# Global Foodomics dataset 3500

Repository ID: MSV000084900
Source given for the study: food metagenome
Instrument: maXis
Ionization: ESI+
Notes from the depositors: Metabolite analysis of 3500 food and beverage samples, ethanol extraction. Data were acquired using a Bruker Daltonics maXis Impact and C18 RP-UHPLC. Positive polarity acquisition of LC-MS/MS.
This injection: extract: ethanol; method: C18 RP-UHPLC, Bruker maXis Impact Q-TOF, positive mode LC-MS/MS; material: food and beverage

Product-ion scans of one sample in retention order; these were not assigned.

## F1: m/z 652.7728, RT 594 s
{"peaks": [[89.059, 46], [115.074, 78], [117.090, 100], [133.085, 79], [175.130, 84], [177.110, 56], [233.172, 54], [349.176, 51], [375.231, 38], [389.244, 53], [433.273, 42], [447.285, 73], [449.264, 37], [477.303, 38], [491.311, 69], [505.317, 41], [563.367, 55], [581.347, 41], [593.379, 41], [607.400, 40], [621.408, 64], [639.384, 42]]}

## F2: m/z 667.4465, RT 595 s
{"peaks": [[117.088, 67], [133.084, 29], [144.076, 31], [175.130, 35], [177.107, 32], [203.049, 35], [233.171, 29], [331.206, 47], [382.223, 40], [389.242, 52], [393.205, 42], [433.269, 32], [447.286, 65], [448.286, 35], [498.302, 34], [505.324, 69], [506.331, 32], [563.366, 100], [567.330, 32], [621.410, 53], [622.018, 98], [625.377, 46]]}

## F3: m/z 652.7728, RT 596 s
{"peaks": [[99.076, 27], [115.072, 44], [117.089, 64], [133.083, 61], [144.074, 30], [157.122, 28], [175.131, 76], [177.107, 27], [233.175, 32], [349.179, 52], [389.245, 70], [407.220, 27], [418.248, 36], [433.274, 30], [447.280, 100], [476.292, 27], [505.321, 59], [563.365, 53], [581.339, 38], [607.390, 30], [621.412, 55], [639.385, 26]]}

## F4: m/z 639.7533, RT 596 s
{"peaks": [[99.080, 3], [115.073, 2], [117.090, 5], [133.084, 3], [157.120, 2], [177.108, 2], [233.172, 3], [389.240, 3], [425.259, 2], [433.264, 2], [447.284, 4], [454.273, 2], [477.297, 3], [479.282, 2], [493.293, 3], [505.328, 3], [535.330, 2], [549.350, 2], [563.359, 3], [581.341, 2], [595.357, 2], [639.746, 100]]}

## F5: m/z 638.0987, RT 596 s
{"peaks": [[99.079, 37], [108.084, 29], [115.074, 34], [117.090, 100], [133.085, 37], [175.130, 62], [177.112, 28], [233.170, 30], [389.245, 45], [425.259, 31], [433.270, 33], [447.284, 59], [505.319, 35], [537.325, 29], [549.352, 24], [563.364, 43], [607.393, 33], [621.405, 41], [635.404, 74], [635.651, 75], [635.901, 73], [636.151, 58]]}

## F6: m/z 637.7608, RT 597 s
{"peaks": [[89.058, 32], [108.084, 33], [115.072, 29], [117.089, 88], [133.084, 40], [173.098, 28], [175.130, 45], [177.110, 30], [349.179, 27], [363.195, 28], [389.245, 53], [421.232, 38], [425.255, 28], [433.268, 29], [447.288, 65], [505.323, 58], [563.370, 60], [621.406, 40], [635.399, 75], [635.646, 100], [635.899, 98], [636.149, 33]]}

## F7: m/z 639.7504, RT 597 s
{"peaks": [[115.074, 3], [117.089, 4], [133.084, 3], [157.120, 3], [175.129, 5], [177.111, 3], [305.151, 3], [363.191, 2], [371.232, 3], [389.244, 4], [396.234, 2], [433.274, 2], [447.288, 6], [454.279, 2], [479.278, 2], [505.327, 5], [537.318, 2], [549.357, 2], [563.367, 4], [595.359, 3], [621.407, 3], [639.746, 100]]}

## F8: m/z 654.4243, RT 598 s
{"peaks": [[117.090, 8], [133.085, 3], [144.075, 4], [175.128, 3], [233.169, 3], [349.180, 4], [360.206, 4], [389.241, 9], [407.217, 3], [418.249, 5], [447.276, 9], [447.770, 3], [465.263, 3], [476.286, 4], [505.327, 10], [506.330, 3], [563.362, 6], [564.371, 3], [581.344, 4], [621.404, 6], [639.379, 4], [654.422, 100]]}

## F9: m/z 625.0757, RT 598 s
{"peaks": [[393.965, 2], [455.978, 2], [475.987, 3], [477.982, 4], [539.997, 11], [558.008, 4], [622.019, 100], [623.023, 19], [625.071, 12]]}

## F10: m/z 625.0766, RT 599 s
{"peaks": [[393.965, 2], [475.988, 2], [477.982, 4], [539.999, 10], [558.008, 4], [622.019, 100], [623.021, 17], [625.071, 13]]}

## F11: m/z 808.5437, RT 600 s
{"peaks": [[99.079, 2], [117.089, 4], [157.101, 2], [157.119, 3], [175.130, 3], [184.071, 7], [375.231, 3], [389.249, 2], [433.272, 3], [447.284, 4], [491.313, 4], [505.327, 4], [549.354, 4], [563.366, 3], [607.392, 3], [621.407, 4], [665.434, 3], [679.449, 3], [723.474, 3], [737.492, 3], [795.529, 2], [808.539, 100]]}

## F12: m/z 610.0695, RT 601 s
{"peaks": [[87.044, 3], [89.058, 3], [108.084, 3], [115.074, 4], [117.088, 8], [133.084, 3], [157.119, 3], [175.133, 4], [203.051, 7], [371.234, 2], [389.244, 5], [391.228, 3], [410.251, 2], [447.286, 5], [449.267, 3], [491.318, 2], [505.325, 5], [507.306, 3], [521.315, 2], [549.353, 3], [563.370, 4], [610.062, 100]]}

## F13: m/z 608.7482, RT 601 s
{"peaks": [[115.076, 36], [117.089, 89], [175.131, 51], [203.050, 100], [313.197, 40], [333.182, 35], [347.200, 35], [352.209, 31], [381.231, 29], [389.242, 62], [391.224, 40], [410.254, 38], [433.265, 37], [439.268, 37], [447.283, 75], [449.265, 33], [468.290, 39], [505.326, 60], [507.309, 43], [549.354, 31], [563.371, 48], [565.350, 48]]}

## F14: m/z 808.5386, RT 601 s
{"peaks": [[117.089, 4], [157.120, 2], [175.129, 3], [184.071, 8], [186.121, 3], [233.172, 2], [375.227, 2], [389.247, 4], [433.271, 4], [447.286, 5], [491.312, 4], [505.329, 5], [549.352, 3], [563.369, 3], [607.396, 2], [621.410, 3], [665.437, 3], [679.450, 3], [737.492, 2], [781.515, 2], [795.530, 2], [808.540, 100]]}

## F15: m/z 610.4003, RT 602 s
{"peaks": [[87.044, 2], [117.089, 7], [175.131, 3], [203.050, 8], [233.172, 2], [333.181, 2], [381.233, 2], [389.245, 4], [391.228, 3], [410.249, 3], [433.270, 3], [435.249, 2], [439.274, 3], [447.288, 5], [449.270, 3], [468.294, 2], [491.309, 2], [505.325, 5], [507.311, 3], [563.366, 5], [565.351, 3], [610.397, 100]]}

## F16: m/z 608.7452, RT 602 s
{"peaks": [[87.043, 35], [117.089, 59], [157.121, 44], [175.130, 53], [177.111, 34], [203.048, 100], [233.171, 34], [313.195, 32], [333.184, 35], [371.235, 31], [389.243, 86], [391.222, 42], [405.241, 33], [409.263, 46], [447.286, 97], [449.268, 31], [468.296, 34], [497.316, 30], [497.817, 30], [505.327, 83], [563.368, 57], [565.346, 52]]}

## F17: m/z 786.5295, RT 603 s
{"peaks": [[117.090, 5], [157.103, 2], [157.116, 2], [175.130, 6], [184.071, 31], [186.121, 4], [233.172, 3], [313.196, 2], [331.204, 2], [389.246, 5], [447.288, 6], [448.291, 2], [505.326, 6], [506.332, 2], [563.367, 6], [564.372, 2], [621.408, 6], [622.414, 2], [679.451, 5], [737.492, 4], [784.573, 3], [786.526, 100]]}

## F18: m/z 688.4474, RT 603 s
{"peaks": [[99.079, 2], [115.075, 2], [117.091, 5], [133.084, 6], [157.121, 2], [175.129, 4], [177.111, 2], [203.049, 5], [233.169, 3], [361.213, 2], [405.241, 2], [433.269, 2], [447.283, 3], [449.268, 2], [461.282, 2], [482.810, 2], [491.312, 2], [505.310, 2], [575.502, 3], [593.379, 2], [621.406, 2], [688.445, 100]]}

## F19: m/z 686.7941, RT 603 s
{"peaks": [[87.044, 48], [89.059, 47], [108.085, 46], [115.074, 36], [117.090, 100], [133.083, 97], [157.122, 42], [175.130, 51], [177.111, 52], [203.051, 58], [263.253, 35], [389.242, 43], [419.255, 38], [433.273, 46], [447.272, 43], [461.279, 39], [621.399, 38], [665.623, 85], [666.628, 36], [679.450, 37], [683.180, 53], [683.682, 39]]}

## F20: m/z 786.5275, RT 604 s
{"peaks": [[117.089, 5], [157.103, 2], [175.130, 3], [184.071, 23], [185.075, 1], [186.121, 2], [233.171, 2], [331.205, 2], [389.245, 5], [447.287, 6], [448.290, 2], [505.329, 7], [506.332, 2], [563.370, 7], [564.374, 2], [621.407, 6], [622.410, 2], [679.452, 5], [737.488, 3], [738.492, 2], [784.571, 2], [786.526, 100]]}

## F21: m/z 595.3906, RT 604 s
{"peaks": [[99.080, 2], [108.083, 2], [115.072, 3], [117.090, 6], [175.131, 3], [233.173, 2], [347.197, 2], [375.235, 2], [388.242, 3], [389.246, 5], [405.241, 4], [409.262, 2], [417.258, 3], [446.283, 2], [447.284, 6], [449.269, 2], [463.281, 3], [475.297, 2], [505.330, 4], [563.371, 3], [579.363, 3], [595.388, 100]]}

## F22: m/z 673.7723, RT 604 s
{"peaks": [[115.074, 3], [117.089, 5], [133.084, 4], [157.120, 3], [175.130, 5], [233.172, 3], [405.235, 3], [417.259, 3], [419.252, 3], [439.276, 2], [447.286, 3], [463.279, 3], [477.297, 3], [493.291, 2], [507.304, 2], [565.342, 2], [575.496, 5], [593.380, 2], [623.384, 3], [671.923, 5], [672.171, 8], [673.769, 100]]}

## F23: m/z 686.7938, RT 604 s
{"peaks": [[89.058, 43], [99.079, 66], [115.075, 38], [117.090, 92], [157.120, 46], [175.129, 100], [203.050, 85], [233.170, 46], [262.250, 44], [280.259, 49], [389.239, 39], [393.207, 58], [447.286, 89], [469.280, 51], [505.327, 66], [563.364, 77], [607.395, 45], [621.409, 51], [625.365, 42], [665.617, 71], [679.445, 51], [683.411, 65]]}

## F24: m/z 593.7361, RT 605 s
{"peaks": [[117.088, 61], [133.084, 37], [175.130, 43], [371.235, 34], [388.231, 33], [389.243, 47], [405.244, 44], [409.264, 34], [417.256, 48], [438.279, 34], [447.288, 100], [463.283, 31], [475.301, 45], [491.315, 32], [504.320, 31], [505.326, 81], [521.320, 55], [563.366, 68], [579.363, 47], [591.366, 37], [591.625, 78], [591.875, 62]]}

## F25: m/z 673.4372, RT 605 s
{"peaks": [[99.079, 3], [108.082, 2], [117.090, 5], [133.084, 6], [157.120, 4], [175.130, 3], [177.108, 2], [349.179, 2], [388.239, 2], [389.239, 4], [433.266, 3], [447.282, 5], [491.304, 2], [505.324, 3], [563.359, 4], [575.490, 4], [593.376, 2], [621.404, 3], [639.384, 3], [665.430, 2], [671.926, 4], [673.432, 100]]}

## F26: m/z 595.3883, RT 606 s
{"peaks": [[115.073, 2], [117.088, 3], [157.117, 2], [175.130, 3], [233.171, 2], [313.190, 2], [347.200, 2], [371.233, 2], [389.245, 4], [405.241, 2], [409.259, 2], [417.259, 2], [447.286, 7], [448.294, 2], [463.275, 2], [504.319, 2], [505.325, 6], [506.326, 2], [521.321, 2], [563.367, 5], [579.362, 3], [595.385, 100]]}

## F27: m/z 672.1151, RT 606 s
{"peaks": [[89.058, 41], [99.079, 33], [115.074, 45], [117.088, 88], [133.084, 62], [157.120, 43], [175.129, 54], [177.109, 47], [233.170, 35], [349.178, 54], [371.233, 40], [389.238, 42], [433.266, 47], [447.278, 57], [505.326, 71], [549.347, 41], [563.361, 49], [575.494, 100], [576.496, 31], [607.393, 40], [621.404, 43], [639.381, 39]]}

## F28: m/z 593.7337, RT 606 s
{"peaks": [[115.073, 31], [117.088, 42], [133.084, 28], [175.130, 58], [203.048, 32], [313.189, 26], [331.202, 29], [347.195, 28], [371.231, 26], [389.244, 63], [391.226, 26], [405.239, 43], [409.262, 29], [417.263, 35], [446.281, 27], [447.288, 64], [505.325, 100], [563.370, 76], [579.360, 50], [591.373, 69], [591.624, 52], [591.875, 32]]}

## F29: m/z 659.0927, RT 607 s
{"peaks": [[87.042, 2], [99.078, 3], [115.074, 2], [117.088, 5], [133.083, 6], [175.129, 5], [177.105, 2], [203.047, 2], [389.241, 2], [419.251, 2], [425.250, 2], [433.262, 2], [447.284, 3], [477.292, 2], [491.304, 2], [505.319, 2], [523.289, 2], [535.325, 2], [563.361, 3], [593.369, 2], [637.394, 2], [659.087, 100]]}

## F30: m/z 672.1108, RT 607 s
{"peaks": [[99.078, 50], [117.088, 76], [133.082, 43], [144.073, 27], [175.128, 72], [177.107, 50], [233.169, 28], [349.174, 55], [371.230, 28], [389.234, 71], [407.218, 41], [418.744, 30], [447.280, 100], [465.254, 29], [476.280, 28], [505.315, 72], [523.295, 29], [563.357, 59], [575.491, 63], [581.335, 28], [621.401, 83], [639.374, 30]]}

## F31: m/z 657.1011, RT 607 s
{"peaks": [[87.042, 36], [99.078, 55], [115.073, 56], [117.088, 88], [133.083, 79], [157.117, 42], [175.129, 100], [177.106, 32], [233.170, 49], [313.191, 28], [363.184, 28], [389.237, 64], [447.276, 66], [454.276, 31], [505.323, 62], [549.346, 38], [563.364, 58], [593.377, 29], [595.346, 42], [607.394, 32], [621.400, 61], [653.394, 48]]}

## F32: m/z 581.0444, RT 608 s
{"peaks": [[99.079, 2], [108.084, 2], [115.075, 2], [117.090, 4], [175.129, 2], [203.046, 6], [361.214, 3], [366.225, 2], [380.225, 2], [389.244, 4], [395.238, 2], [405.237, 2], [419.250, 3], [424.261, 2], [447.279, 6], [463.273, 2], [477.292, 3], [505.321, 5], [535.335, 2], [549.346, 2], [563.365, 4], [581.039, 100]]}

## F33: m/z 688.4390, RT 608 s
{"peaks": [[117.088, 8], [133.083, 4], [157.118, 3], [175.130, 5], [177.110, 3], [203.049, 5], [389.242, 6], [393.201, 5], [440.256, 4], [440.758, 3], [447.279, 8], [451.236, 3], [469.276, 4], [498.298, 5], [505.321, 5], [509.286, 3], [563.361, 6], [567.318, 3], [621.402, 6], [679.441, 7], [683.415, 3], [688.439, 100]]}

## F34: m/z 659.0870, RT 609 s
{"peaks": [[99.077, 2], [117.087, 7], [133.082, 3], [175.128, 5], [313.188, 2], [349.173, 2], [363.187, 3], [367.207, 2], [389.238, 2], [421.224, 3], [425.246, 2], [438.272, 2], [447.280, 6], [454.272, 3], [479.268, 3], [483.291, 2], [505.320, 5], [563.357, 3], [595.348, 3], [621.399, 4], [653.390, 3], [659.084, 100]]}

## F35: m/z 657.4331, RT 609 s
{"peaks": [[108.083, 38], [115.071, 42], [117.088, 88], [133.083, 50], [157.118, 48], [175.129, 77], [233.167, 39], [363.188, 47], [380.236, 39], [389.240, 72], [396.232, 44], [425.249, 45], [433.264, 47], [447.280, 100], [454.272, 37], [483.290, 40], [505.320, 96], [549.339, 35], [563.363, 71], [595.347, 45], [621.396, 81], [653.389, 82]]}

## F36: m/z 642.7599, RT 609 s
{"peaks": [[99.078, 46], [117.087, 100], [133.080, 48], [157.116, 68], [175.129, 82], [177.108, 33], [375.223, 37], [377.206, 35], [389.239, 61], [433.261, 36], [447.280, 64], [491.299, 33], [505.317, 44], [549.338, 32], [563.360, 40], [595.344, 31], [607.380, 30], [609.367, 36], [621.395, 54], [639.143, 62], [639.389, 88], [639.640, 61]]}

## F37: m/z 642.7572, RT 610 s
{"peaks": [[99.077, 42], [108.083, 43], [115.073, 44], [117.087, 100], [133.081, 64], [157.117, 31], [175.127, 69], [233.167, 40], [377.202, 40], [389.237, 58], [409.251, 39], [432.258, 47], [435.244, 39], [447.277, 80], [461.280, 41], [491.302, 32], [505.318, 53], [549.344, 35], [563.358, 47], [621.403, 55], [639.142, 37], [639.395, 63]]}

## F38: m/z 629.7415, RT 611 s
{"peaks": [[89.057, 3], [99.077, 2], [108.082, 2], [117.087, 6], [133.082, 3], [157.116, 3], [175.125, 4], [233.166, 3], [361.206, 2], [389.238, 3], [417.252, 2], [419.249, 2], [435.241, 3], [447.281, 5], [449.259, 2], [468.282, 2], [477.286, 2], [505.317, 4], [563.358, 3], [627.884, 8], [628.133, 10], [629.733, 100]]}

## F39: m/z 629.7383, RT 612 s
{"peaks": [[87.041, 3], [99.079, 3], [117.088, 7], [133.081, 3], [157.117, 3], [175.129, 5], [375.224, 3], [377.209, 3], [389.241, 5], [391.218, 3], [447.276, 5], [449.259, 4], [491.306, 3], [505.314, 4], [507.300, 3], [563.362, 4], [607.388, 3], [621.401, 3], [623.381, 3], [627.887, 6], [628.138, 11], [629.734, 100]]}

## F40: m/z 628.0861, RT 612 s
{"peaks": [[99.077, 50], [115.072, 43], [117.087, 100], [157.118, 41], [175.129, 48], [233.168, 41], [389.239, 57], [391.220, 28], [410.246, 44], [433.265, 43], [435.244, 37], [447.276, 70], [449.262, 36], [463.265, 31], [468.284, 33], [505.319, 48], [507.301, 35], [549.341, 28], [563.359, 58], [565.343, 38], [621.404, 34], [623.371, 35]]}

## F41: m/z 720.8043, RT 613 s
{"peaks": [[87.042, 29], [99.077, 29], [117.087, 50], [133.083, 54], [157.118, 19], [175.129, 40], [177.108, 28], [203.046, 100], [233.168, 21], [393.199, 21], [433.260, 21], [440.253, 18], [447.268, 23], [477.286, 22], [491.286, 19], [505.320, 24], [521.311, 19], [549.326, 16], [593.372, 16], [679.439, 16], [695.429, 18], [709.454, 18]]}

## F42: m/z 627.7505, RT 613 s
{"peaks": [[117.088, 90], [133.083, 51], [157.119, 64], [175.127, 80], [233.169, 51], [313.190, 55], [331.202, 51], [371.232, 51], [381.228, 55], [389.242, 89], [391.223, 59], [410.249, 48], [439.271, 67], [447.282, 83], [449.261, 48], [468.288, 70], [505.321, 100], [563.360, 93], [565.345, 46], [621.400, 90], [622.408, 49], [623.382, 60]]}

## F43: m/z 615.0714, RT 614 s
{"peaks": [[87.041, 33], [99.078, 32], [108.083, 32], [115.072, 36], [117.088, 100], [157.117, 29], [175.129, 65], [233.168, 40], [337.265, 75], [375.222, 30], [389.238, 55], [391.219, 36], [405.238, 46], [446.277, 28], [447.279, 77], [463.278, 32], [505.320, 70], [507.304, 32], [563.360, 48], [579.354, 30], [593.370, 28], [599.491, 42]]}

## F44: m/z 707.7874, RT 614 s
{"peaks": [[87.042, 2], [99.078, 2], [115.073, 2], [117.088, 6], [133.082, 3], [157.118, 3], [175.126, 3], [177.107, 2], [203.047, 3], [233.169, 2], [365.099, 2], [391.219, 2], [417.258, 2], [447.280, 2], [461.277, 2], [477.290, 2], [483.298, 2], [505.312, 2], [535.331, 2], [621.394, 2], [681.421, 3], [707.783, 100]]}

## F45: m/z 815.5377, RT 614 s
{"peaks": [[115.073, 1], [117.088, 5], [157.100, 2], [157.116, 2], [175.128, 3], [184.070, 2], [186.119, 3], [233.169, 2], [331.201, 2], [389.243, 4], [447.280, 6], [505.321, 6], [506.327, 2], [563.362, 6], [564.368, 2], [621.402, 6], [622.404, 2], [679.443, 4], [737.482, 3], [738.485, 2], [795.525, 2], [815.537, 100]]}

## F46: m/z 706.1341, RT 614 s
{"peaks": [[87.045, 40], [99.078, 52], [115.073, 69], [117.087, 100], [133.084, 75], [157.117, 38], [175.130, 72], [177.110, 63], [203.047, 92], [233.168, 76], [375.225, 36], [389.236, 46], [419.252, 42], [447.279, 43], [449.259, 43], [505.319, 72], [535.329, 42], [549.348, 38], [563.359, 52], [651.411, 48], [665.433, 38], [704.596, 47]]}

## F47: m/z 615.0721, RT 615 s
{"peaks": [[99.079, 3], [115.073, 2], [117.089, 5], [133.083, 2], [157.120, 3], [175.132, 3], [313.193, 3], [337.265, 3], [339.284, 2], [347.201, 2], [389.244, 5], [405.240, 4], [409.256, 2], [417.257, 3], [446.277, 3], [447.284, 5], [505.325, 5], [521.324, 2], [563.363, 4], [579.360, 2], [593.375, 3], [615.067, 100]]}

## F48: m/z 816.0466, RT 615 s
{"peaks": [[117.089, 3], [157.102, 1], [157.118, 1], [175.130, 3], [184.069, 2], [186.120, 3], [215.143, 1], [233.171, 2], [389.244, 5], [447.286, 6], [505.325, 6], [506.332, 2], [563.367, 5], [564.370, 2], [621.409, 5], [622.414, 2], [679.447, 4], [680.453, 2], [737.487, 4], [738.495, 1], [795.529, 3], [816.046, 100]]}

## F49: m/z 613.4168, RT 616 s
{"peaks": [[87.042, 37], [108.084, 38], [115.074, 33], [117.089, 100], [157.117, 33], [175.131, 80], [203.049, 71], [233.171, 45], [347.199, 35], [389.242, 86], [391.224, 44], [405.238, 46], [417.250, 44], [433.272, 35], [446.272, 41], [447.283, 93], [463.279, 42], [505.324, 87], [521.319, 39], [563.366, 95], [579.360, 49], [593.373, 35]]}

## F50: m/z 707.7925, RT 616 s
{"peaks": [[87.043, 2], [99.078, 3], [115.073, 3], [117.089, 7], [133.084, 4], [144.073, 2], [175.129, 3], [177.108, 3], [203.050, 6], [389.246, 2], [393.202, 3], [433.267, 2], [440.255, 3], [447.287, 2], [469.283, 3], [505.323, 4], [549.351, 3], [563.365, 3], [621.401, 3], [679.445, 2], [683.409, 2], [707.790, 100]]}

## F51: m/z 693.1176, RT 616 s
{"peaks": [[87.043, 2], [99.078, 2], [115.074, 2], [117.089, 5], [133.084, 4], [157.120, 3], [175.130, 3], [203.051, 6], [233.168, 2], [349.178, 2], [389.244, 2], [391.220, 2], [419.251, 2], [433.269, 2], [477.294, 2], [505.314, 2], [563.362, 2], [575.492, 4], [621.404, 2], [653.396, 2], [667.413, 2], [693.114, 100]]}

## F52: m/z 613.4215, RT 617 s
{"peaks": [[99.081, 44], [108.086, 30], [115.072, 35], [117.091, 63], [157.119, 39], [175.130, 47], [203.050, 51], [313.194, 27], [331.207, 31], [388.238, 39], [389.248, 64], [405.239, 47], [409.261, 33], [417.258, 40], [446.286, 29], [447.288, 97], [463.279, 51], [475.801, 28], [505.326, 100], [521.317, 30], [563.369, 67], [579.370, 46]]}

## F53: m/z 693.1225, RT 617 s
{"peaks": [[87.044, 2], [115.074, 3], [117.089, 6], [133.084, 3], [157.122, 3], [175.132, 4], [203.049, 5], [233.174, 2], [389.243, 3], [433.270, 3], [447.285, 4], [505.325, 5], [535.340, 2], [549.351, 2], [563.366, 3], [575.495, 2], [597.480, 2], [607.391, 2], [639.380, 2], [665.438, 2], [679.450, 2], [693.117, 100]]}

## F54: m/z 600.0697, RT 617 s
{"peaks": [[87.045, 3], [108.084, 3], [115.074, 2], [117.089, 5], [157.118, 2], [175.128, 3], [203.052, 3], [233.168, 2], [361.217, 3], [389.247, 5], [395.248, 2], [409.262, 2], [419.258, 3], [447.287, 9], [448.293, 2], [477.295, 3], [505.329, 4], [535.341, 2], [563.367, 5], [593.383, 3], [594.383, 2], [600.061, 100]]}

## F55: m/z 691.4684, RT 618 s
{"peaks": [[99.078, 44], [115.074, 44], [117.089, 100], [133.084, 54], [144.073, 40], [157.120, 37], [175.132, 74], [177.113, 43], [203.050, 66], [233.171, 32], [389.240, 56], [393.208, 29], [433.272, 31], [447.286, 58], [505.322, 73], [563.369, 64], [575.498, 35], [621.408, 51], [639.392, 26], [665.439, 35], [679.447, 42], [683.405, 25]]}

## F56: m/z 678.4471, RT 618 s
{"peaks": [[87.042, 2], [99.079, 3], [115.074, 3], [117.090, 4], [133.085, 5], [157.121, 3], [175.132, 3], [177.111, 2], [203.050, 3], [233.171, 3], [280.262, 2], [389.246, 3], [395.249, 2], [447.287, 3], [491.311, 2], [505.328, 3], [621.408, 2], [675.426, 2], [675.676, 5], [675.927, 5], [676.179, 3], [678.443, 100]]}

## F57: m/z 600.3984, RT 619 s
{"peaks": [[87.043, 2], [99.079, 2], [108.086, 2], [117.089, 5], [157.114, 2], [175.131, 3], [233.170, 2], [313.196, 2], [361.214, 2], [366.226, 2], [389.245, 3], [395.248, 2], [402.253, 2], [419.257, 2], [447.289, 6], [453.288, 2], [477.299, 2], [505.332, 5], [535.344, 2], [563.371, 3], [593.383, 2], [600.396, 100]]}

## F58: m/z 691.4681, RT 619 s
{"peaks": [[99.079, 36], [115.073, 43], [117.090, 100], [133.084, 49], [144.077, 35], [166.088, 33], [175.131, 86], [177.110, 41], [203.051, 59], [233.172, 36], [331.194, 44], [349.182, 53], [389.242, 67], [418.246, 38], [447.285, 99], [476.291, 33], [505.326, 58], [563.371, 86], [575.497, 60], [581.348, 37], [621.405, 62], [679.455, 66]]}

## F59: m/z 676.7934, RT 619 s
{"peaks": [[87.043, 29], [115.074, 31], [117.090, 100], [133.083, 41], [157.121, 28], [175.132, 58], [203.050, 34], [233.171, 43], [363.195, 30], [389.248, 44], [425.257, 30], [433.275, 28], [447.286, 41], [491.312, 30], [505.328, 54], [563.362, 36], [575.492, 33], [576.500, 33], [595.357, 27], [607.390, 32], [621.412, 38], [653.398, 43]]}

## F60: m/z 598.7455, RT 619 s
{"peaks": [[108.086, 30], [117.089, 55], [175.133, 41], [203.050, 43], [233.170, 26], [313.200, 26], [361.216, 39], [371.236, 37], [380.234, 26], [389.247, 40], [395.247, 37], [419.258, 47], [424.262, 26], [431.279, 28], [447.285, 100], [453.792, 26], [477.302, 38], [505.329, 75], [535.340, 56], [563.371, 55], [593.385, 35], [595.389, 48]]}
